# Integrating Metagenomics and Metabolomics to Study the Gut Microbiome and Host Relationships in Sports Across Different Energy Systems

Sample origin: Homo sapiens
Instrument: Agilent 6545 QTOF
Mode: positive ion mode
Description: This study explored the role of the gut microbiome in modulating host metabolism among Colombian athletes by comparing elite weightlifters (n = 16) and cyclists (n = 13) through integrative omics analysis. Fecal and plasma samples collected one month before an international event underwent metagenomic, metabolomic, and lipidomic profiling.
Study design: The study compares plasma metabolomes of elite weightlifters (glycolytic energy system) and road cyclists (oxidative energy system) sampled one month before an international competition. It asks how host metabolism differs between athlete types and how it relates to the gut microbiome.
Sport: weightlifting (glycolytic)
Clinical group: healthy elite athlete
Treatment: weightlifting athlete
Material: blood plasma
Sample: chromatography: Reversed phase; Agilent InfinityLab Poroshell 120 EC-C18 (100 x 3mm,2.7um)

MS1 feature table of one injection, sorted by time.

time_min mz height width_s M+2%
15.00 863.508 1.4e3 10 -
15.02 820.582 4.3e3 14 -
15.02 909.509 2.4e3 112 -
15.02 591.461 2.1e3 30 -
15.02 401.342 2.1e3 10 -
15.02 855.578 1.5e3 14 -
15.03 645.498 3.0e3 4 -
15.05 408.333 6.8e3 4 -
15.05 363.311 3.3e3 8 -
15.05 672.527 2.7e3 13 -
15.05 778.584 2.3e3 13 -
15.05 391.357 2.0e3 8 -
15.05 520.436 1.7e3 28 -
15.05 629.505 1.5e3 12 -
15.07 487.340 7.3e3 10 -
15.07 475.340 6.8e3 5 -
15.07 406.331 5.5e3 12 -
15.07 531.368 5.0e3 6 -
15.07 541.388 4.6e3 7 -
15.07 111.117 4.5e3 8 -
15.07 492.376 2.5e3 49 -
15.07 743.610 2.4e3 9 -
15.07 339.272 2.2e3 5 -
15.07 389.342 2.2e3 5 -
15.07 485.356 2.1e3 13 -
15.07 589.445 2.1e3 9 -
15.07 553.487 1.8e3 14 -
15.07 441.319 1.5e3 19 -
15.08 123.117 8.9e3 7 -
15.08 97.102 7.7e3 6 -
15.08 83.086 7.6e3 5 -
15.08 493.389 7.2e3 8 -
15.08 81.070 7.1e3 4 -
15.08 71.086 6.4e3 7 -
15.08 137.133 6.4e3 4 -
15.08 85.102 6.4e3 4 -
15.08 221.227 6.3e3 4 -
15.08 485.324 6.1e3 5 -
15.08 461.325 5.0e3 6 -
15.08 517.388 4.9e3 16 -
15.08 441.299 4.4e3 17 -
15.08 125.133 4.3e3 5 -
15.08 599.465 4.1e3 10 -
15.08 475.379 4.1e3 9 -
15.08 69.070 4.0e3 7 -
15.08 419.351 3.3e3 9 -
15.08 433.210 3.1e3 4 -
15.08 578.418 3.1e3 6 -
15.08 477.394 2.9e3 20 -
15.08 67.055 2.8e3 7 -
15.08 468.379 2.7e3 15 -
15.08 633.471 2.7e3 18 -
15.08 601.481 2.6e3 11 -
15.08 575.392 2.6e3 23 -
15.08 399.252 2.4e3 15 -
15.08 405.374 2.3e3 32 -
15.08 495.404 2.1e3 8 -
15.08 560.401 2.1e3 12 -
15.08 420.321 1.9e3 29 -
15.08 150.027 1.7e3 28 -
15.08 686.577 1.6e3 4 -
15.10 279.232 8.0e3 18 -
15.10 354.338 5.7e3 10 -
15.10 477.356 4.7e3 5 -
15.10 277.217 4.7e3 8 -
15.10 579.499 4.0e3 30 -
15.10 337.312 3.8e3 3 -
15.10 485.386 3.6e3 7 -
15.10 628.502 3.6e3 13 -
15.10 578.487 2.6e3 17 -
15.10 253.253 2.4e3 10 -
15.10 573.450 2.3e3 25 -
15.10 593.476 2.0e3 12 -
15.10 636.469 1.9e3 9 -
15.10 147.117 1.7e3 7 -
15.11 515.371 9.0e3 6 -
15.11 519.405 6.2e3 15 -
15.11 473.325 5.0e3 4 -
15.11 431.353 4.3e3 12 -
15.11 543.402 4.0e3 8 -
15.11 552.483 3.5e3 14 -
15.11 579.423 2.5e3 7 -
15.11 510.416 2.2e3 4 -
15.11 161.133 2.2e3 6 -
15.11 551.467 1.9e3 17 -
15.11 752.587 1.5e3 13 -
15.13 263.237 8.7e3 5 -
15.13 764.560 8.5e3 50 -
15.13 805.614 7.3e3 18 -
15.13 797.590 7.1e3 12 -
15.13 791.578 5.8e3 13 -
15.13 814.574 5.8e3 11 -
15.13 846.538 5.8e3 46 -
15.13 339.163 5.0e3 4 -
15.13 706.539 4.3e3 99 -
15.13 821.623 4.0e3 50 -
15.13 597.511 3.8e3 30 -
15.13 822.597 3.7e3 21 -
15.13 245.226 3.6e3 4 -
15.13 823.517 3.5e3 8 -
